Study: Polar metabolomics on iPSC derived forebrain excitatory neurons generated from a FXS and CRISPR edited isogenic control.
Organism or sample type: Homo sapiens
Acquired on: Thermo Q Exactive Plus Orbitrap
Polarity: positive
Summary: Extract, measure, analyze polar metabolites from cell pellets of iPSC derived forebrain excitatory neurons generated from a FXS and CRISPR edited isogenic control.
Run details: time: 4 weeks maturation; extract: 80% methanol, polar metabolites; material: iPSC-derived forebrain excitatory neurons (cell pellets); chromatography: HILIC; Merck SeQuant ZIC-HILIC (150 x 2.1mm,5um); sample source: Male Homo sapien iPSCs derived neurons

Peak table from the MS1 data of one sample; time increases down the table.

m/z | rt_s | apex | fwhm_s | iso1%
169.097 | 568 | 4.2e4 | 54 | -
548.172 | 568 | 3.7e4 | 6 | -
300.195 | 568 | 3.6e4 | 12 | -
205.086 | 568 | 2.8e4 | 13 | -
96.064 | 568 | 2.7e4 | 25 | -
128.954 | 569 | 2.6e5 | 12 | -
228.037 | 569 | 1.5e5 | 13 | -
365.105 | 569 | 1.1e5 | 16 | -
89.108 | 569 | 5.7e4 | 14 | -
137.984 | 569 | 5.0e4 | 7 | -
191.066 | 569 | 4.1e4 | 10 | -
165.068 | 569 | 3.4e4 | 13 | -
146.118 | 569 | 3.2e4 | 19 | -
262.013 | 569 | 3.1e4 | 7 | -
178.059 | 570 | 2.5e5 | 10 | -
461.139 | 570 | 4.3e4 | 10 | -
239.149 | 570 | 3.5e4 | 51 | -
203.175 | 570 | 3.2e4 | 19 | -
164.930 | 570 | 3.2e4 | 12 | -
111.092 | 572 | 4.3e5 | 96 | -
231.098 | 572 | 1.6e5 | 19 | -
141.051 | 572 | 1.2e5 | 46 | -
312.178 | 572 | 9.3e4 | 10 | -
369.056 | 572 | 7.8e4 | 7 | -
118.082 | 572 | 7.1e4 | 52 | -
656.253 | 572 | 6.3e4 | 12 | -
239.106 | 572 | 5.9e4 | 33 | -
138.066 | 572 | 5.5e4 | 36 | -
207.972 | 572 | 5.1e4 | 10 | -
133.105 | 572 | 4.8e4 | 87 | -
122.007 | 572 | 4.8e4 | 13 | -
212.212 | 572 | 4.2e4 | 55 | -
156.981 | 572 | 3.9e4 | 16 | -
95.086 | 572 | 3.4e4 | 9 | -
135.077 | 572 | 2.9e4 | 13 | -
345.090 | 572 | 2.8e4 | 9 | -
283.165 | 572 | 2.8e4 | 10 | -
185.990 | 573 | 3.0e5 | 10 | -
347.074 | 573 | 2.0e5 | 7 | -
239.014 | 573 | 9.0e4 | 9 | -
283.122 | 573 | 3.3e4 | 75 | -
192.102 | 573 | 2.3e4 | 12 | -
157.074 | 575 | 1.6e5 | 19 | -
232.140 | 575 | 1.1e5 | 9 | -
205.023 | 575 | 9.5e4 | 10 | -
364.994 | 575 | 7.7e4 | 6 | -
262.151 | 575 | 7.5e4 | 10 | -
253.023 | 575 | 6.4e4 | 23 | -
348.991 | 575 | 6.0e4 | 10 | -
221.000 | 575 | 5.8e4 | 10 | -
250.093 | 575 | 5.8e4 | 30 | -
111.069 | 575 | 5.1e4 | 19 | -
241.986 | 575 | 4.4e4 | 7 | -
204.134 | 575 | 4.2e4 | 17 | -
246.049 | 575 | 3.7e4 | 6 | -
128.082 | 575 | 3.4e4 | 32 | -
149.082 | 575 | 2.5e4 | 16 | -
184.067 | 576 | 2.3e5 | 23 | -
325.092 | 576 | 1.9e5 | 7 | -
327.009 | 576 | 1.8e5 | 10 | -
120.966 | 576 | 1.7e5 | 19 | -
93.045 | 576 | 1.6e5 | 32 | -
277.139 | 576 | 1.6e5 | 12 | -
343.012 | 576 | 1.1e5 | 10 | -
220.004 | 576 | 9.0e4 | 9 | -
468.029 | 576 | 7.9e4 | 6 | -
262.026 | 576 | 4.9e4 | 6 | -
140.070 | 576 | 3.8e4 | 16 | -
446.033 | 576 | 3.8e4 | 7 | -
544.010 | 576 | 3.4e4 | 7 | -
353.062 | 576 | 3.3e4 | 7 | -
124.112 | 576 | 2.6e4 | 7 | -
326.280 | 576 | 2.6e4 | 9 | -
285.181 | 576 | 2.5e4 | 14 | -
305.027 | 578 | 4.0e5 | 10 | -
446.047 | 578 | 1.5e5 | 9 | -
353.114 | 578 | 1.1e5 | 9 | -
118.091 | 578 | 7.3e4 | 10 | -
212.105 | 578 | 7.3e4 | 51 | -
205.035 | 578 | 5.2e4 | 17 | -
402.992 | 578 | 4.7e4 | 9 | -
418.969 | 578 | 4.4e4 | 10 | -
184.154 | 578 | 3.6e4 | 16 | -
305.949 | 578 | 3.6e4 | 10 | -
318.977 | 578 | 3.6e4 | 12 | -
283.967 | 578 | 3.1e4 | 36 | -
240.108 | 578 | 2.5e4 | 9 | -
185.128 | 578 | 2.5e4 | 20 | -
173.165 | 578 | 2.4e4 | 9 | -
323.108 | 579 | 4.5e5 | 9 | 15
214.082 | 579 | 2.5e5 | 10 | -
424.064 | 579 | 2.2e5 | 9 | -
444.960 | 579 | 6.4e4 | 10 | -
565.084 | 579 | 6.3e4 | 9 | -
235.092 | 579 | 5.8e4 | 20 | -
466.021 | 579 | 5.7e4 | 13 | -
222.112 | 579 | 5.5e4 | 29 | -
332.109 | 579 | 5.1e4 | 16 | -
375.927 | 579 | 3.4e4 | 19 | -
143.024 | 579 | 3.0e4 | 13 | -
220.040 | 579 | 2.1e4 | 9 | -
81.070 | 579 | 2.1e4 | 10 | -
422.978 | 581 | 9.7e4 | 14 | -
299.970 | 581 | 9.4e4 | 7 | -
589.030 | 581 | 7.3e4 | 10 | -
500.969 | 581 | 4.5e4 | 12 | -
153.066 | 581 | 3.4e4 | 164 | -
258.110 | 581 | 3.4e4 | 16 | -
182.093 | 581 | 3.1e4 | 36 | -
104.104 | 582 | 1.3e5 | 23 | -
567.968 | 582 | 6.9e4 | 9 | -
182.085 | 582 | 6.2e4 | 29 | -
473.904 | 582 | 4.2e4 | 20 | -
209.128 | 582 | 3.7e4 | 251 | -
207.107 | 582 | 2.8e4 | 35 | -
149.071 | 582 | 2.7e4 | 13 | -
159.100 | 582 | 2.7e4 | 22 | -
296.097 | 584 | 1.5e5 | 16 | -
545.987 | 584 | 1.0e5 | 10 | -
278.087 | 584 | 6.1e4 | 16 | -
220.082 | 584 | 5.1e4 | 16 | -
392.112 | 584 | 4.6e4 | 10 | -
148.080 | 584 | 4.2e4 | 30 | -
148.087 | 584 | 4.1e4 | 20 | -
221.076 | 584 | 3.5e4 | 19 | -
400.976 | 584 | 3.1e4 | 14 | -
181.097 | 584 | 2.7e4 | 32 | -
180.138 | 584 | 2.7e4 | 14 | -
241.180 | 584 | 2.5e4 | 17 | -
172.146 | 584 | 2.4e4 | 17 | -
170.093 | 584 | 2.3e4 | 10 | -
502.945 | 585 | 2.4e5 | 10 | -
524.927 | 585 | 8.5e4 | 13 | -
147.092 | 585 | 4.3e4 | 23 | -
174.076 | 585 | 4.1e4 | 38 | -
122.060 | 585 | 4.1e4 | 29 | -
132.056 | 585 | 2.9e4 | 9 | -
276.155 | 586 | 6.0e4 | 12 | -
121.076 | 586 | 5.4e4 | 22 | -
144.031 | 586 | 5.3e4 | 16 | -
457.926 | 586 | 4.5e4 | 20 | -
134.071 | 586 | 3.8e4 | 167 | -
121.069 | 586 | 3.6e4 | 32 | -
150.128 | 586 | 3.1e4 | 26 | -
97.029 | 586 | 2.8e4 | 10 | -
237.955 | 586 | 2.6e4 | 17 | -
226.107 | 586 | 2.3e4 | 12 | -
104.071 | 588 | 4.0e5 | 6 | -
459.902 | 588 | 3.9e5 | 16 | 9
481.884 | 588 | 1.8e5 | 20 | -
96.045 | 588 | 1.5e5 | 22 | -
335.074 | 588 | 1.1e5 | 12 | -
134.045 | 588 | 1.1e5 | 16 | -
196.961 | 588 | 4.7e4 | 17 | -
111.044 | 588 | 3.4e4 | 42 | -
171.076 | 588 | 3.2e4 | 20 | -
168.066 | 588 | 3.2e4 | 13 | -
204.008 | 588 | 2.9e4 | 17 | -
379.936 | 589 | 1.4e5 | 22 | -
140.011 | 589 | 9.9e4 | 19 | -
126.055 | 589 | 7.7e4 | 42 | -
118.091 | 589 | 6.7e4 | 86 | -
503.867 | 589 | 4.4e4 | 22 | -
519.870 | 589 | 3.8e4 | 16 | -
290.146 | 589 | 3.0e4 | 10 | -
208.170 | 589 | 3.0e4 | 23 | -
238.144 | 589 | 2.8e4 | 12 | -
137.059 | 589 | 2.5e4 | 23 | -
81.034 | 589 | 2.4e4 | 12 | -
189.123 | 589 | 2.4e4 | 16 | -
72.081 | 591 | 4.2e5 | 7 | -
98.985 | 591 | 3.5e5 | 17 | -
223.075 | 591 | 3.3e5 | 14 | -
114.055 | 591 | 1.4e5 | 27 | -
298.059 | 591 | 6.9e4 | 17 | -
177.958 | 591 | 3.9e4 | 16 | -
133.061 | 591 | 3.7e4 | 30 | -
112.040 | 591 | 3.5e4 | 32 | -
188.130 | 591 | 3.4e4 | 241 | -
123.092 | 591 | 2.6e4 | 7 | -
192.033 | 591 | 2.5e4 | 12 | -
278.994 | 591 | 2.1e4 | 13 | -
252.159 | 591 | 2.0e4 | 10 | -
304.079 | 592 | 7.4e4 | 19 | -
450.117 | 592 | 4.4e4 | 7 | -
205.004 | 592 | 3.5e4 | 20 | -
170.118 | 592 | 3.3e4 | 61 | -
190.071 | 592 | 3.1e4 | 35 | -
107.071 | 592 | 2.7e4 | 10 | -
147.065 | 592 | 2.2e4 | 22 | -
135.081 | 592 | 2.1e4 | 26 | -
123.081 | 592 | 1.9e4 | 19 | -
282.082 | 594 | 5.1e5 | 13 | 10
336.894 | 594 | 3.2e5 | 23 | -
308.091 | 594 | 1.2e5 | 30 | -
319.072 | 594 | 1.0e5 | 13 | -
140.071 | 594 | 9.4e4 | 55 | -
264.071 | 594 | 8.9e4 | 13 | -
599.835 | 594 | 3.8e4 | 19 | -
104.097 | 594 | 3.7e4 | 32 | -
